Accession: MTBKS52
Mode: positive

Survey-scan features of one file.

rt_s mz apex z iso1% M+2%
731 371.280 3.5e1 - - -
731 262.142 2.3e1 - - -
731 597.287 1.3e1 - - -
732 416.318 8.1e0 - - -
732 349.298 2.6e1 - - -
732 159.967 1.2e1 - - -
733 415.307 1.5e1 - - -
733 366.323 1.1e1 - - -
733 680.426 7.1e0 - - -
734 532.380 1.9e1 - - -
734 111.982 1.5e1 - - -
734 100.960 6.1e0 - - -
734 184.987 3.3e1 - - -
735 114.973 6.1e0 - - -
735 263.234 5.1e0 - - -
735 327.245 1.4e1 - - -
735 117.964 1.3e1 - - -
736 125.971 1.1e1 - - -
736 396.348 9.1e0 - - -
736 143.961 3.7e1 - - -
737 394.350 1.4e1 - - -
737 153.962 1.1e1 - - -
737 141.962 4.4e1 - - -
737 111.519 3.8e1 - - -
737 149.947 9.8e0 - - -
738 112.516 1.9e1 - - -
738 101.071 1.3e1 - - -
738 113.967 3.5e1 - - -
738 101.507 9.1e0 - - -
738 445.299 6.1e0 - - -
739 112.963 1.4e1 - - -
739 357.280 7.1e0 - - -
739 102.125 5.1e0 - - -
739 243.888 1.8e1 - - -
739 114.967 6.1e0 - - -
740 128.951 1.8e1 - - -
740 169.987 7.1e0 - - -
740 163.990 7.1e0 - - -
740 286.904 5.1e0 - - -
741 313.909 1.0e1 - - -
741 245.882 9.8e0 - - -
742 241.884 2.3e1 - - -
742 600.480 7.1e0 - - -
742 117.957 1.0e1 - - -
743 115.969 2.4e1 - - -
743 145.952 2.2e1 - - -
743 149.950 9.1e0 - - -
743 335.265 2.5e1 - - -
743 158.006 2.4e1 - - -
743 394.347 9.1e0 - - -
744 184.984 3.5e1 - - -
744 182.972 2.9e1 - - -
744 415.301 9.1e0 - - -
744 141.957 2.6e1 - - -
745 202.987 6.1e0 - - -
745 140.997 3.2e1 - - -
745 489.246 7.8e0 - - -
745 468.402 6.1e0 - - -
746 256.912 8.1e0 - - -
746 244.882 7.1e0 - - -
746 100.959 6.8e0 - - -
747 158.961 4.5e1 - - -
747 124.962 6.1e0 - - -
748 143.959 3.9e1 - - -
748 424.353 5.8e0 - - -
748 139.019 6.1e0 - - -
749 512.414 1.3e1 - - -
749 110.519 8.0e0 - - -
749 480.313 2.2e1 - - -
749 178.988 1.1e1 - - -
750 165.990 1.8e1 - - -
750 145.953 1.7e1 - - -
750 100.013 1.7e1 - - -
750 142.993 1.4e1 - - -
750 539.321 8.1e0 - - -
751 241.881 2.5e1 - - -
751 169.983 1.0e1 - - -
751 110.976 8.6e0 - - -
751 141.961 4.4e1 - - -
751 688.513 7.1e0 - - -
752 186.957 2.6e1 - - -
752 130.965 1.9e1 - - -
752 187.987 6.1e0 - - -
752 149.026 1.2e1 - - -
752 451.353 7.1e0 - - -
753 117.958 1.5e1 - - -
753 101.013 7.2e0 - - -
753 289.649 5.9e0 - - -
753 184.986 3.5e1 - - -
753 128.955 2.1e1 - - -
754 143.963 4.0e1 - - -
754 512.412 2.9e1 - - -
754 561.400 1.1e1 - - -
755 110.018 3.6e1 - - -
755 243.882 2.3e1 - - -
755 102.008 5.8e0 - - -
755 101.069 1.4e1 - - -
755 137.961 1.3e1 - - -
756 205.089 9.1e0 - - -
756 160.982 6.1e0 - - -
756 114.012 6.0e0 - - -
756 159.967 5.1e0 - - -
756 157.997 2.0e1 - - -
756 223.988 1.7e1 - - -
757 113.966 3.6e1 - - -
757 149.021 3.5e1 - - -
757 113.015 2.9e1 - - -
757 556.439 1.2e1 - - -
758 149.025 3.3e1 - - -
758 130.969 1.2e1 - - -
758 366.376 7.2e0 - - -
758 241.890 2.3e1 - - -
758 165.990 1.8e1 - - -
759 103.961 6.1e0 - - -
759 517.359 1.4e1 - - -
759 256.908 1.1e1 - - -
760 182.970 3.2e1 - - -
760 101.508 1.6e1 - - -
760 130.965 1.4e1 - - -
760 110.952 5.7e0 - - -
760 468.393 2.3e1 - - -
761 117.964 1.4e1 - - -
761 154.982 2.4e1 - - -
761 176.968 6.1e0 - - -
762 137.963 1.6e1 - - -
762 430.312 1.2e1 - - -
762 128.952 2.1e1 - - -
762 496.409 1.1e1 - - -
763 165.987 1.8e1 - - -
763 407.340 1.3e1 - - -
763 512.398 1.1e1 - - -
763 451.358 1.1e1 - - -
763 101.007 7.1e0 - - -
763 183.974 5.4e0 - - -
763 167.985 5.1e0 - - -
763 115.964 3.6e1 - - -
763 110.021 3.1e1 - - -
763 169.980 1.2e1 - - -
763 438.376 1.2e1 - - -
763 101.507 1.1e1 - - -
763 138.970 9.1e0 - - -
763 201.973 6.2e0 - - -
763 282.904 5.1e0 - - -
764 140.996 3.4e1 - - -
764 142.991 1.1e1 - - -
764 112.963 8.0e0 - - -
764 401.287 6.1e0 - - -
765 130.008 8.1e0 - - -
765 469.381 8.1e0 - - -
766 512.398 1.1e1 - - -
766 291.884 8.1e0 - - -
766 102.013 8.6e0 - - -
766 201.967 7.1e0 - - -
767 429.314 3.8e1 - - -
768 112.518 2.9e1 - - -
768 101.073 1.3e1 - - -
768 114.014 9.1e0 - - -
768 182.194 8.1e0 - - -
768 185.990 6.3e0 - - -
768 116.975 5.6e0 - - -
768 113.964 3.4e1 - - -
769 158.964 4.9e1 - - -
769 223.987 2.0e1 - - -
769 165.985 2.2e1 - - -
769 473.335 1.8e1 - - -
769 424.360 1.8e1 - - -
769 101.966 6.1e0 - - -
770 245.875 1.1e1 - - -
770 110.017 3.3e1 - - -
770 111.976 7.1e0 - - -
770 183.965 6.1e0 - - -
771 143.960 3.7e1 - - -
771 313.902 1.5e1 - - -
772 129.044 5.5e0 - - -
772 429.317 3.1e1 - - -
772 153.958 7.1e0 - - -
772 178.987 7.1e0 - - -
773 184.986 4.7e1 - - -
773 117.962 1.0e1 - - -
774 366.365 2.9e1 - - -
774 146.977 5.3e0 - - -
775 128.955 1.8e1 - - -
775 491.280 1.2e1 - - -
775 112.965 8.1e0 - - -
776 394.344 1.8e1 - - -
776 408.372 1.9e1 - - -
776 531.266 1.4e1 - - -
777 363.311 2.3e1 - - -
777 145.953 2.0e1 - - -
777 138.975 1.5e1 - - -
778 184.984 4.6e1 - - -
778 117.958 1.8e1 - - -
778 186.970 2.9e1 - - -
778 430.327 8.1e0 - - -
779 125.968 1.2e1 - - -
779 140.955 1.0e1 - - -
780 101.072 1.5e1 - - -
780 452.379 1.0e1 - - -
781 140.996 3.1e1 - - -
781 110.018 2.8e1 - - -
